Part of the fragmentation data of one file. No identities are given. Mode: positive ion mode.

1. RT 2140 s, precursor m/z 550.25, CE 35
strong (>30%): 422.92 460.06 488.23 506.10 531.85 532.61 541.03
medium (5-30%): 204.06 317.07 363.78 423.67 435.40 457.88 458.95 463.77 475.97 477.20 478.08 479.11 480.76 483.65 485.75 489.27 492.10 493.14 505.30 507.13 508.14 521.71 533.47 534.40 535.07 537.69 538.43 539.38 541.86

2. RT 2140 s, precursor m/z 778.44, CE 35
strong (>30%): 650.81 733.81 759.92 763.37 765.89 766.72
medium (5-30%): 592.84 599.51 610.62 611.64 621.86 644.16 685.74 688.31 703.75 705.38 706.09 707.07 708.57 709.84 710.89 711.67 712.89 713.75 714.74 716.60 717.69 734.96 735.79 758.81 760.66 761.40 762.54 764.55 767.79 769.35

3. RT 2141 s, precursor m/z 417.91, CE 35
strong (>30%): 299.05 300.92 348.74 360.00 362.09 363.75 373.06 374.04 374.87 376.04 391.61 392.91 399.25 400.14 406.67 407.64 417.59
medium (5-30%): 289.82 299.95 309.03 331.48 345.78 346.78 347.73 351.18 357.87 384.28 389.76 390.84 400.89 402.57 408.57 409.29 410.85 411.73 415.43

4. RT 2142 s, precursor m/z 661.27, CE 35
strong (>30%): 570.77 587.17 618.63 642.73 643.78 648.88 651.13 652.15
medium (5-30%): 488.44 514.23 525.03 526.90 532.61 534.13 543.65 552.46 555.19 572.04 575.85 584.37 588.00 588.97 591.48 593.29 597.35 598.40 601.11 604.74 616.83 619.51 635.74 640.78 644.81 646.07 647.06 661.16

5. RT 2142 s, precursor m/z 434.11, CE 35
strong (>30%): 343.67 348.57 361.67 389.90 390.99 416.16 424.77 425.61 433.75
medium (5-30%): 306.92 315.72 324.51 326.87 344.75 345.67 349.39 359.82 362.95 363.73 369.17 370.09 373.59 377.93 379.61 389.07 391.72 393.04 405.65 406.94 407.72 408.74 417.08 418.39 419.66 421.60 422.36

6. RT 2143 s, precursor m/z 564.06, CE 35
strong (>30%): 546.61 554.83 555.50
medium (5-30%): 437.32 473.05 474.00 489.49 501.61 502.51 519.88 545.18 545.99
weak (<5%): 227.06 304.16 317.32 395.55 396.64 428.20 429.25 430.17 434.25 435.96 436.63 453.59 471.46 495.89 499.56 503.86 506.10 519.19 520.73 547.39 548.16 549.16 551.63 552.28

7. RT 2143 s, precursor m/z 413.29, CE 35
strong (>30%): 327.83
medium (5-30%): 353.19 404.13
weak (<5%): 183.03 272.22 285.87 306.35 319.79 322.81 325.26 328.85 340.00 341.16 341.78 354.50 368.85 385.02 386.03 386.70 394.83 395.87 403.29 406.91 412.91

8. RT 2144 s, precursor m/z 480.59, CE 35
strong (>30%): 345.99 407.02 407.91 435.29 436.88 462.02 463.09 471.16
medium (5-30%): 295.00 344.68 347.03 353.98 361.78 363.06 389.73 390.80 406.06 408.81 409.79 416.20 417.06 418.30 419.40 420.36 421.14 422.53 423.53 424.95 436.08 438.95 453.37 455.09 465.43 468.96 472.06 480.95

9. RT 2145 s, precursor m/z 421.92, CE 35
strong (>30%): 412.90
weak (<5%): 170.99 272.17 327.92 336.77 353.18

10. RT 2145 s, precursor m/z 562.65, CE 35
strong (>30%): 545.06 553.40 554.14
medium (5-30%): 471.93 473.03 489.54 495.12 497.66 498.65 504.26 505.14 518.27 521.02 544.28 550.33 552.78
weak (<5%): 426.16 428.21 429.07 430.02 435.23 436.04 446.22 448.83 480.38 481.05 488.17 490.59 492.25 501.98 519.11 520.14 521.89 543.37 551.14 562.93

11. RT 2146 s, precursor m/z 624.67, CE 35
strong (>30%): 552.13 606.53 607.52 615.20
medium (5-30%): 263.05 264.08 332.39 333.32 345.32 432.06 497.35 499.91 534.18 547.30 548.94 550.72 554.39 556.56 558.28 561.38 563.97 564.74 566.10 567.70 579.82 580.47 581.80 584.01 596.79 604.24 605.89 608.53 612.40 613.95 616.10 624.93

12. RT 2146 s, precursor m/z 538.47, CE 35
strong (>30%): 519.99 520.97 525.69 529.04
medium (5-30%): 281.13 283.01 298.86 300.01 300.98 410.73 418.66 447.94 450.22 464.01 465.04 466.17 467.07 468.12 469.10 471.94 473.94 474.91 477.21 477.95 481.61 493.23 494.06 495.03 509.64 510.77 517.72 518.98 523.13 529.82 531.85 538.79

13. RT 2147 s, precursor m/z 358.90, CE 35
strong (>30%): 231.90 298.79 314.79 332.87 340.99 358.85
medium (5-30%): 164.98 231.20 249.72 285.18 286.13 286.92 289.97 296.86 299.86 300.82 302.88 303.88 304.76 313.99 315.65 316.79 317.83 330.36 331.82 335.93 340.28 341.89 343.11 344.00 346.11 348.80 349.86 351.95 353.79 356.23

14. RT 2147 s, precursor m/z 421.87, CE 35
strong (>30%): 412.88
weak (<5%): 170.94 272.08 327.82 336.80 349.40 353.15 413.52

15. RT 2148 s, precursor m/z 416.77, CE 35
strong (>30%): 175.02 297.99 299.08 342.79 354.43 360.33 371.93 372.84 388.70 389.85 390.77 398.05 399.21 407.37 408.22 416.93
medium (5-30%): 230.90 289.14 306.57 312.84 316.78 326.91 342.03 343.88 345.90 346.76 348.67 356.06 358.29 361.12 362.99 373.95 387.74 402.36 404.46 406.52

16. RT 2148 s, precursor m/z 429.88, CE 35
strong (>30%): 341.05 358.14 358.85 385.12 411.13 419.93
medium (5-30%): 261.80 262.89 302.06 302.98 320.65 342.16 343.34 355.13 356.83 359.76 365.07 368.99 373.89 375.91 385.90 386.82 388.07 401.52 402.81 403.84 404.96 409.30 412.03 413.32 415.11 417.72 420.91 421.52 423.18 429.93

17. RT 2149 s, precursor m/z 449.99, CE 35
strong (>30%): 323.02 364.82 435.00 440.33 441.09
medium (5-30%): 272.16 316.16 322.11 334.00 340.87 360.07 361.99 362.92 373.46 379.26 382.25 383.19 385.83 387.08 388.21 389.48 390.31 390.96 392.80 404.80 405.96 406.98 408.05 409.05 421.65 424.80 431.70 432.51 434.22 437.53 438.39

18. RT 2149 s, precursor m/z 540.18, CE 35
strong (>30%): 406.15
medium (5-30%): 405.55 421.06 466.09 478.68 479.33 480.18 481.23 483.96 495.83 496.82 521.42 522.32 523.16 527.01 528.03 530.59 531.48 539.97
weak (<5%): 301.92 354.90 377.84 395.10 413.05 424.94 426.08 432.73 452.60 467.74 468.73 470.08 476.14 477.03 485.02 495.08 497.53

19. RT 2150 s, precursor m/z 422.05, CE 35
strong (>30%): 412.92
weak (<5%): 171.00 272.18 327.95 336.80 353.16

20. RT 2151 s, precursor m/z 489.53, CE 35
strong (>30%): 340.26 349.22 353.12 355.05 416.87 471.17 471.98 480.22 480.98 489.82
medium (5-30%): 303.94 322.91 343.25 354.07 362.04 370.85 382.34 384.58 398.95 414.98 416.01 417.86 424.44 429.93 431.91 433.73 443.67 444.93 445.88 446.95 448.10 448.99 469.27 474.83 477.25 478.17

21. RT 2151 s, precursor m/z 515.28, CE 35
strong (>30%): 387.97 496.95 498.34 506.25 514.93
medium (5-30%): 175.08 242.10 257.17 327.07 341.05 370.02 387.05 388.90 400.20 422.88 425.05 425.86 441.08 442.18 443.02 444.14 445.52 446.59 447.79 451.31 455.06 457.41 471.10 472.06 488.18 489.94 494.88 500.34 501.12 502.52 503.26

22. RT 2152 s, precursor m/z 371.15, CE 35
strong (>30%): 244.02 244.80 326.92 353.09 361.63 370.85
medium (5-30%): 242.72 261.94 262.94 297.12 299.06 299.96 300.96 307.04 311.96 313.05 313.91 314.90 319.11 325.78 327.84 328.80 329.65 330.93 343.99 344.95 345.88 347.79 352.30 354.19 356.01 356.80 359.20 360.87 362.39 364.79

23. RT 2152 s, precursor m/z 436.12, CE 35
strong (>30%): 426.86
medium (5-30%): 268.76 272.07 300.45 302.07 317.85 331.83 345.94 347.90 355.12 361.93 363.02 363.94 367.43 369.86 371.97 375.81 377.04 381.30 391.23 391.87 393.02 393.91 407.85 409.71 410.74 417.09 418.13 420.12 421.09 423.13 428.02 435.93
weak (<5%): 199.15 251.08 418.95

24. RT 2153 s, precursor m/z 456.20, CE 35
strong (>30%): 412.06 437.95 439.37 443.72 446.48 447.20 455.84
medium (5-30%): 270.00 327.15 328.45 329.16 341.34 364.19 365.73 379.96 382.17 383.07 384.05 388.29 395.33 396.36 411.01 412.88 413.70 414.89 416.20 427.88 429.01 429.75 432.47 435.75 440.83 441.71 444.57 445.52 448.01

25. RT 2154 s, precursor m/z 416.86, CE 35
strong (>30%): 175.04 298.01 299.07 336.95 342.76 344.74 358.94 360.02 360.94 372.06 372.92 374.94 389.07 390.72 398.07 399.49 405.94 407.11 408.03 410.61 416.87
medium (5-30%): 303.88 315.42 326.87 345.90 347.76 348.66 352.98 356.19 374.00 391.76 396.66 398.83 402.03 405.01 409.96

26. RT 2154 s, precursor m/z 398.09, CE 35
strong (>30%): 264.02 271.07 337.12 338.20 354.01 354.87 370.94 379.28 380.00 383.11 388.50 389.64 391.88 397.72
medium (5-30%): 230.82 247.91 262.00 291.78 305.40 307.51 318.89 324.10 324.87 325.64 326.83 331.40 339.46 340.31 343.01 353.20 356.04 358.09 369.91 371.83 387.30 396.01

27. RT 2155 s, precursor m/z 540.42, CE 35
strong (>30%): 406.13 479.04
medium (5-30%): 317.38 377.97 395.27 407.12 412.98 449.85 452.87 465.24 466.11 467.04 468.12 468.89 470.53 472.94 474.62 476.13 477.00 480.22 495.11 496.06 497.15 498.42 499.93 512.26 514.35 521.71 522.32 523.02 524.81 527.06 529.22 531.28 532.19 540.79

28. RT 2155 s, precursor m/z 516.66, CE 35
strong (>30%): 499.23 507.77
medium (5-30%): 288.16 317.13 389.45 394.38 395.45 407.82 426.94 429.58 441.17 442.94 444.18 445.08 450.21 453.06 454.25 456.29 457.27 459.21 471.19 471.97 473.04 474.07 474.75 488.81 489.90 497.49 498.32 500.31 501.04 502.17 504.27 506.80 508.42 516.84

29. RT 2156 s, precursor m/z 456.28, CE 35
strong (>30%): 411.99 414.77 435.98 437.96 439.08 439.93 443.95 446.62 447.28 447.97
medium (5-30%): 270.99 329.08 337.95 365.95 373.17 374.42 381.36 383.12 384.10 386.27 387.38 391.76 392.78 393.83 395.94 396.87 399.21 400.44 411.12 413.00 427.85 429.94 440.76 441.66 442.93 450.58

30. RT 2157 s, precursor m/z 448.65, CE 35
strong (>30%): 389.41 433.41 439.42
medium (5-30%): 272.21 326.15 328.82 339.83 341.25 361.44 363.35 367.85 380.49 381.50 383.46 385.85 387.40 390.42 404.00 404.92 408.18 409.00 419.78 430.14 431.03
weak (<5%): 304.09 326.90 332.10 341.90 354.22 375.20 377.00 378.97 384.82 403.06 420.92 440.41

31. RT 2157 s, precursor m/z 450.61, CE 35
strong (>30%): 432.13 434.68 435.63 440.75 441.58
medium (5-30%): 272.21 321.99 323.10 332.05 359.83 363.01 364.98 365.90 375.81 376.94 378.95 383.14 385.02 386.95 389.64 390.98 394.97 405.16 406.10 406.96 408.11 422.64 423.71 424.77 433.05 437.83 438.65 439.69 442.44 444.37 450.96

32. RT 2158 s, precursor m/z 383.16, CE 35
strong (>30%): 232.99 255.58 275.02 277.21 292.91 309.62 338.97 354.68 365.19 373.27 374.54 383.02
medium (5-30%): 124.88 246.99 248.87 257.02 258.93 265.09 273.70 306.86 316.48 318.80 319.66 320.83 323.81 324.99 326.88 327.92 336.23 339.91 342.98 343.89 344.80 356.80 357.94 366.08

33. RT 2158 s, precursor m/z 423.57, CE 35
strong (>30%): 413.79
medium (5-30%): 414.43
weak (<5%): 171.01 272.21 332.87 337.16 353.25 354.21 365.13 405.02

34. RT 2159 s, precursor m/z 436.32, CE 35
strong (>30%): 418.02 426.98
medium (5-30%): 268.60 318.01 318.95 320.15 331.93 345.93 348.04 362.03 362.94 363.89 368.31 371.90 375.92 376.74 379.00 381.04 391.28 392.11 393.09 393.90 396.96 407.72 408.97 409.70 410.83 419.23 420.92 424.44 428.09
weak (<5%): 198.96 251.12 301.95 345.11 379.80

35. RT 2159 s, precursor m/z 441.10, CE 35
strong (>30%): 431.98
medium (5-30%): 379.81 380.49 402.06 423.03 425.98
weak (<5%): 364.91 371.11 373.72 374.56 377.04 383.00 383.95 395.83 396.69 400.86 422.29

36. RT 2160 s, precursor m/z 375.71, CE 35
strong (>30%): 118.81 246.83 247.92 249.01 264.64 331.12 331.91 357.07 357.98 375.82
medium (5-30%): 218.13 223.87 302.03 303.99 310.93 311.78 314.00 315.14 315.96 317.99 318.96 319.98 321.17 333.00 334.96 335.95 347.20 347.96 348.96 349.70 351.21 361.16 363.72 365.83 366.95 369.68

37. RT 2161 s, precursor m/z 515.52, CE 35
strong (>30%): 175.10 257.14 387.95 441.15 455.24 471.91 496.96 497.73 498.51 499.49 505.99 506.70 515.85
medium (5-30%): 242.05 271.23 380.94 384.91 394.41 398.43 400.20 405.90 406.98 424.91 432.14 440.14 442.40 444.06 451.14 452.05 457.71 470.46 487.87 494.74 501.03 504.32 507.63

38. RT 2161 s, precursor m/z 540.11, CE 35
strong (>30%): 406.08
medium (5-30%): 420.94 465.76 466.55 476.80 479.16 480.08 483.14 495.62 496.70 497.53 521.10 522.11 523.09 524.79 526.87 528.44 529.40 530.66 531.43
weak (<5%): 259.93 302.27 328.00 378.18 413.02 449.03 450.09 468.04 468.83 475.88 477.74 481.13 484.39 514.88 523.99 527.65

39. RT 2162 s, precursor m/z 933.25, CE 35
strong (>30%): 865.55 869.46 915.39 918.30
medium (5-30%): 498.46 519.38 573.65 656.31 696.13 710.86 734.56 748.71 786.73 799.36 800.32 805.11 806.13 813.66 818.04 822.17 842.36 843.51 844.75 853.43 857.12 858.50 859.32 860.58 882.93 889.89 891.44 892.38 913.13 916.48 921.10 933.29

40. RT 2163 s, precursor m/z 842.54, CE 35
strong (>30%): 436.18 535.33 798.61 824.59
medium (5-30%): 255.14 272.20 353.13 385.28 454.31 472.44 482.43 553.39 571.48 654.52 672.63 780.72 825.62
weak (<5%): 254.18 282.09 306.20 320.15 323.12 337.05 354.37 365.19 368.34 383.17 419.24 421.59 422.28 437.30 440.28 455.40 508.33 525.24 526.43
